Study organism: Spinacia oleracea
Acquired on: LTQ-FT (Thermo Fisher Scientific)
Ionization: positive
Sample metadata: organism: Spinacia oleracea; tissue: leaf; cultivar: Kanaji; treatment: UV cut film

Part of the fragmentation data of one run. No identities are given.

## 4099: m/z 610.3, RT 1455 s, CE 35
mass	rel. int. [%]
195.1	18
236.1	10
365.2	16
366.2	5
368.1	13
397.2	96
398.3	25
436.1	15
448.2	100
449.2	22
577.2	24
578.2	8

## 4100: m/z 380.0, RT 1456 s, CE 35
mass	rel. int. [%]
310.0	8
311.0	24
311.9	100

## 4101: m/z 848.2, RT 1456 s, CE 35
mass	rel. int. [%]
321.1	18
339.7	18
347.2	32
348.3	42
394.1	18
606.5	33
609.1	18
626.7	18
668.2	19
670.0	21
676.4	18
685.4	26
716.8	36
796.0	100
809.7	65
811.6	37
824.9	25
829.4	35

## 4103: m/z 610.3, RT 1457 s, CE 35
mass	rel. int. [%]
195.1	17
236.2	9
365.3	14
366.3	4
368.2	10
397.2	94
398.3	23
436.2	13
448.2	100
449.2	26
577.2	21
578.4	9

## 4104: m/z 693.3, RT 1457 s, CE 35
mass	rel. int. [%]
287.3	8
625.2	8
643.1	32
657.2	37
661.2	15
675.1	100

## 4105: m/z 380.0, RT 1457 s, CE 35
mass	rel. int. [%]
310.0	9
311.2	42
312.0	100

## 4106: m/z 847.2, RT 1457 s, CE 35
mass	rel. int. [%]
339.2	89
347.1	100
665.6	73
671.9	22
675.4	39
693.5	37
699.7	21
701.8	47
707.0	23
710.4	23
715.8	34
757.9	53
765.9	50
772.4	98
781.3	38
803.4	66
819.5	50
829.0	62

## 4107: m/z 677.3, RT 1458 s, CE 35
mass	rel. int. [%]
490.3	5
520.2	35
522.2	100
538.2	5
645.1	10
659.2	6

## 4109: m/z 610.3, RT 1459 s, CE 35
mass	rel. int. [%]
195.2	17
236.3	9
365.2	12
368.1	11
397.2	94
398.2	22
436.2	13
448.2	100
449.3	21
577.2	21
578.3	8

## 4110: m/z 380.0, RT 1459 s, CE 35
mass	rel. int. [%]
310.2	14
311.1	41
312.0	100

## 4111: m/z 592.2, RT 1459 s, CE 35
mass	rel. int. [%]
177.2	27
344.1	100
416.2	4

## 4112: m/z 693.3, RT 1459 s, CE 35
mass	rel. int. [%]
287.2	5
625.1	8
643.2	27
657.2	40
661.2	16
675.1	100

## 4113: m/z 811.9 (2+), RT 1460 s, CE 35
mass	rel. int. [%]
666.3	18
667.0	10
680.2	45
680.9	26
723.0	16
728.5	5
737.0	100
737.9	10
788.3	9
789.0	8
793.6	7
1066.4	7
1164.5	8
1165.5	17
1166.5	9
1221.6	5
1222.5	9
1223.5	5

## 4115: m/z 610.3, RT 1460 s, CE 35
mass	rel. int. [%]
195.1	18
236.1	10
365.2	12
366.2	5
368.2	13
397.2	95
398.2	25
436.2	14
448.2	100
449.2	20
577.2	21
578.2	10

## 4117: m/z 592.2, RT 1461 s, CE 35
mass	rel. int. [%]
177.1	28
344.1	100

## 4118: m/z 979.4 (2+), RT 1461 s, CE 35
mass	rel. int. [%]
527.4	43
549.4	23
697.2	39
730.0	17
741.8	79
751.4	19
755.5	44
756.6	25
776.5	12
800.5	36
802.8	19
817.2	100
856.2	56
878.6	33
935.0	99
947.0	12
1630.5	39

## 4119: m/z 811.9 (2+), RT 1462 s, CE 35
mass	rel. int. [%]
666.2	27
667.0	13
680.2	76
681.0	40
723.0	27
728.0	11
736.7	100
737.5	63
788.5	25
793.7	14
1065.6	6
1066.5	11
1164.6	13
1165.5	28
1166.5	14
1221.5	6
1222.5	16
1223.6	7

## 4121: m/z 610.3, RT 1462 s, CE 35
mass	rel. int. [%]
195.1	22
236.1	8
365.2	13
366.2	5
368.1	12
397.2	95
398.2	26
436.1	15
448.1	100
449.1	26
577.2	22
578.3	10

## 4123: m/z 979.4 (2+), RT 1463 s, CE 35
mass	rel. int. [%]
461.5	15
681.1	27
693.5	15
752.9	16
799.9	39
800.6	28
802.0	21
911.8	47
917.5	46
930.1	18
931.3	29
943.1	46
947.4	37
962.6	42
1047.8	100
1288.1	13
1551.2	24
1559.1	21

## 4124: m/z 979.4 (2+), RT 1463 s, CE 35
mass	rel. int. [%]
513.3	20
545.3	79
620.2	26
687.5	100
817.3	74
885.5	24
961.3	36

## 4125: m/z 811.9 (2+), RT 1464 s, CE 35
mass	rel. int. [%]
666.3	28
667.0	16
680.2	69
681.0	50
723.1	30
728.0	10
736.7	100
737.5	77
788.2	15
788.9	22
793.5	11
794.4	11
1066.4	9
1164.4	11
1165.5	27
1166.5	15
1222.6	14
1223.5	10

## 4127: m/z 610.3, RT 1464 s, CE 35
mass	rel. int. [%]
195.2	15
236.1	8
365.2	12
366.2	6
368.2	12
397.2	92
398.2	20
436.1	12
448.2	100
449.3	21
577.2	21
578.2	9

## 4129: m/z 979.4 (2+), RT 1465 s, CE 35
mass	rel. int. [%]
343.3	36
608.1	32
641.0	100
664.1	37
673.6	22
766.8	25
784.9	15
787.5	39
877.2	42
947.2	14

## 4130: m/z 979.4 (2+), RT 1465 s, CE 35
mass	rel. int. [%]
345.0	9
367.2	15
389.1	21
621.8	18
798.8	10
810.5	100
892.1	25
935.5	33
961.3	20
1053.6	38
1259.4	26
1418.7	41
1501.6	23

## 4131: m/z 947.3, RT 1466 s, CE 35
mass	rel. int. [%]
345.0	18
493.3	24
603.5	11
607.5	20
608.3	100
681.2	11
703.2	29
771.0	27
871.5	13

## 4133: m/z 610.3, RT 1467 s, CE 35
mass	rel. int. [%]
195.2	18
236.2	11
365.2	13
366.3	5
368.2	11
397.2	95
398.2	26
436.1	14
448.2	100
449.2	24
577.3	25
578.3	9

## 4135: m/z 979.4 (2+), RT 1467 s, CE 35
mass	rel. int. [%]
347.1	49
466.4	24
508.7	34
527.4	66
541.4	36
581.5	26
611.1	34
638.2	100
664.3	75
785.1	51
793.5	34
800.0	34
817.2	44
943.0	90
947.3	49
961.7	85

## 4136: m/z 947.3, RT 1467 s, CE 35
mass	rel. int. [%]
376.0	14
424.1	22
448.3	8
508.2	12
549.6	13
561.7	6
608.5	11
622.5	10
710.4	22
747.7	14
756.8	32
766.2	8
788.8	100
815.3	23
859.2	28
887.3	27
894.6	24
896.8	9

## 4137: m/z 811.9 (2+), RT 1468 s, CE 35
mass	rel. int. [%]
666.1	15
666.9	20
680.2	63
680.8	39
681.5	12
722.8	16
723.5	20
728.5	10
736.7	73
737.4	100
788.7	21
793.9	13
1066.4	11
1164.4	9
1165.5	23
1166.4	17
1222.5	14
1223.4	12

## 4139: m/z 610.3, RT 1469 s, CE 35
mass	rel. int. [%]
195.1	18
236.1	8
365.2	14
368.2	12
397.2	96
398.2	22
436.1	14
448.2	100
449.2	22
577.3	21
578.3	9

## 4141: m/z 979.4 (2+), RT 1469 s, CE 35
mass	rel. int. [%]
357.2	18
478.8	28
493.0	25
500.0	25
520.5	46
525.4	26
642.2	30
648.7	24
656.0	26
799.6	18
803.2	26
906.6	22
914.6	29
951.8	27
952.6	46
957.4	100
961.0	32
1144.3	20

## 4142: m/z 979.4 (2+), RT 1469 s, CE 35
mass	rel. int. [%]
303.1	16
371.3	13
479.2	21
771.2	23
817.1	76
827.4	18
943.0	100
1323.5	44
1407.2	33

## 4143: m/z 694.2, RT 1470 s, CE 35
mass	rel. int. [%]
287.3	11
427.3	5
643.4	15
644.3	6
657.3	18
658.3	5
661.1	17
662.1	5
675.0	100
676.1	30

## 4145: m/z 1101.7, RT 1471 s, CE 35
mass	rel. int. [%]
339.1	6
485.3	18
486.2	9
514.2	4
607.2	15
647.3	31
665.2	100
891.5	5
892.4	6
970.3	5
1043.5	13
1083.6	27

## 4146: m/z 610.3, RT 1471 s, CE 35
mass	rel. int. [%]
195.0	18
224.1	4
236.2	9
365.2	14
366.3	5
368.2	11
397.2	100
398.2	25
436.1	12
448.2	99
449.2	22
577.2	25
578.3	8

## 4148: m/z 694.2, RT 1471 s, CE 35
mass	rel. int. [%]
290.4	6
361.0	5
427.2	14
428.0	5
445.1	7
446.2	6
536.3	6
595.1	7
626.4	5
633.2	5
637.3	5
643.1	25
644.1	15
657.5	20
658.3	16
661.2	28
675.1	100
676.2	85

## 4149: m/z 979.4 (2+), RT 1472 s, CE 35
mass	rel. int. [%]
358.9	12
479.2	7
524.9	21
623.1	8
695.1	7
735.6	26
792.6	21
817.4	19
848.3	16
947.7	14
961.5	6
1058.2	100
1068.1	7
1304.5	18
1392.8	9

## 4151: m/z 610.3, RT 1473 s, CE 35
mass	rel. int. [%]
195.1	16
236.1	11
365.3	15
366.3	5
368.2	13
397.2	96
398.3	23
436.1	13
448.2	100
449.2	21
577.2	23
578.3	9

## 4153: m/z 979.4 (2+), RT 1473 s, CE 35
mass	rel. int. [%]
347.1	25
359.9	17
624.0	26
641.1	8
653.6	9
688.9	18
797.3	12
858.0	36
930.5	13
936.2	20
947.3	7
947.9	7
961.2	37
1050.8	100
1069.3	16
1217.6	35
1421.9	19
1700.9	43

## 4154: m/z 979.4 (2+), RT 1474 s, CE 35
mass	rel. int. [%]
389.2	17
720.4	14
778.3	11
859.4	4
896.4	5
961.3	11
1189.3	10
1276.5	100

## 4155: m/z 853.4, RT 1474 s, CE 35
mass	rel. int. [%]
276.1	11
309.5	16
383.4	19
411.3	100
429.3	59
543.3	29
629.2	12
664.3	32
677.1	22
691.4	22
723.2	30
732.4	19
756.9	18
793.1	11
802.9	20
820.7	30
821.5	12
835.0	78

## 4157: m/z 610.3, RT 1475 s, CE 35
mass	rel. int. [%]
195.1	17
236.3	10
365.3	14
366.3	6
368.3	9
397.2	100
398.2	23
436.2	11
448.2	99
449.2	23
577.3	23
578.3	10

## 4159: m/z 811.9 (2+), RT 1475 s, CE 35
mass	rel. int. [%]
666.2	23
666.9	16
680.2	72
680.9	41
723.0	27
728.6	7
736.7	100
737.5	71
788.6	28
793.7	11
794.4	8
1066.4	11
1164.5	9
1165.5	28
1166.5	15
1221.5	7
1222.5	15
1223.5	7

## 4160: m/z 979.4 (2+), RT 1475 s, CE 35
mass	rel. int. [%]
298.3	34
431.3	21
453.3	25
539.3	36
565.6	9
623.3	11
800.4	17
830.3	18
861.6	8
917.6	8
935.0	49
951.5	7
1123.4	19
1163.9	40
1200.4	100
1201.0	66
1374.5	8

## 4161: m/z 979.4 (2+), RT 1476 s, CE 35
mass	rel. int. [%]
344.4	62
346.7	64
459.5	31
577.4	18
651.1	53
664.6	57
671.4	53
732.7	41
780.2	22
799.1	35
803.3	71
817.5	100
857.7	84
890.8	62
918.9	25
951.3	56
960.7	22
961.3	49

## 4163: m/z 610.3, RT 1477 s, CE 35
mass	rel. int. [%]
195.2	18
236.2	8
365.2	14
366.2	5
368.2	12
397.2	100
398.3	24
436.1	14
448.2	98
449.2	22
577.2	22
578.3	9
592.3	4

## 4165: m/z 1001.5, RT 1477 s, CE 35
mass	rel. int. [%]
551.2	43
569.4	50
574.2	56
613.3	16
794.5	18
799.5	19
807.2	32
830.4	23
836.1	40
839.1	34
847.2	23
851.7	100
855.3	14
913.0	31
914.8	16
962.8	22
963.6	16
967.7	26

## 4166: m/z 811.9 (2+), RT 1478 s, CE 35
mass	rel. int. [%]
666.4	27
680.2	72
681.0	36
723.2	22
728.1	9
736.7	100
737.4	48
738.0	10
788.6	21
794.0	9
995.4	6
1065.4	6
1066.4	11
1164.5	14
1165.5	28
1166.5	10
1222.5	13
1223.5	7

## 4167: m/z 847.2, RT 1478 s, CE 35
mass	rel. int. [%]
321.2	8
332.2	14
339.1	15
347.1	100
389.2	10
490.8	9
509.2	7
772.3	8
811.0	4
828.1	6
829.1	14

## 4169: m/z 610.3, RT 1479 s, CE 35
mass	rel. int. [%]
195.1	18
236.1	9
365.2	14
366.3	5
368.2	13
397.2	100
398.3	26
436.1	13
448.1	99
449.1	23
577.3	22
578.3	9

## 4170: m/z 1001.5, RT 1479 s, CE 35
mass	rel. int. [%]
397.6	17
479.4	10
535.0	13
641.0	48
659.3	7
688.6	34
792.3	52
810.8	16
916.6	100
934.8	14
938.2	61
962.9	15
966.0	38
969.5	23

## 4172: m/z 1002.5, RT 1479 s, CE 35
mass	rel. int. [%]
398.6	41
553.7	52
597.2	100
653.4	20
832.6	14
854.3	31
881.4	28
984.1	19

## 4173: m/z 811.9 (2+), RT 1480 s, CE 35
mass	rel. int. [%]
666.2	23
667.0	18
680.2	66
681.0	40
723.2	21
727.8	6
728.6	6
736.7	100
737.5	62
788.5	23
794.0	9
1065.5	7
1066.5	10
1164.5	11
1165.5	28
1166.5	12
1222.5	15
1223.5	7

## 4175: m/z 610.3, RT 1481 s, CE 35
mass	rel. int. [%]
174.2	4
195.1	17
236.2	9
365.2	13
366.3	5
368.2	10
397.2	93
398.2	26
436.1	15
448.1	100
449.2	20
577.2	22
578.2	7

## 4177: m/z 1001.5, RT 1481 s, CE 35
mass	rel. int. [%]
608.1	17
619.3	12
655.2	14
677.0	5
756.2	10
807.5	8
825.0	11
833.3	8
838.8	10
947.8	11
956.1	24
963.6	29
964.6	9
969.0	30
979.4	100
981.7	5
983.4	9

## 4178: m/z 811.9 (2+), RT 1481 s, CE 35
mass	rel. int. [%]
666.2	20
666.9	9
680.2	66
681.0	28
722.8	18
723.5	8
728.6	7
736.8	100
737.5	42
788.5	20
793.6	10
1066.4	10
1164.5	11
1165.4	22
1166.4	10
1221.6	6
1222.5	11
1223.5	6

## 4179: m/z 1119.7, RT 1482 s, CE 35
mass	rel. int. [%]
472.1	19
522.2	13
617.2	33
640.8	100
860.1	30
944.0	24
972.5	16
1087.6	31

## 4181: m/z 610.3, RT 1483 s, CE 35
mass	rel. int. [%]
195.2	18
236.2	9
365.2	14
366.2	5
368.1	13
397.2	99
398.2	25
436.3	11
448.2	100
449.2	24
577.2	24
578.2	8

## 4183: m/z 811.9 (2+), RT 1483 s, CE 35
mass	rel. int. [%]
666.2	24
667.0	19
680.1	68
680.9	69
723.1	37
728.4	16
736.7	90
737.4	100
788.6	25
794.0	12
995.3	7
1065.4	8
1066.4	12
1164.5	16
1165.5	29
1166.5	24
1222.5	16
1223.4	12

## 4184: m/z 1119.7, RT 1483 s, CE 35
mass	rel. int. [%]
484.0	15
811.0	100
943.2	59
1087.0	14
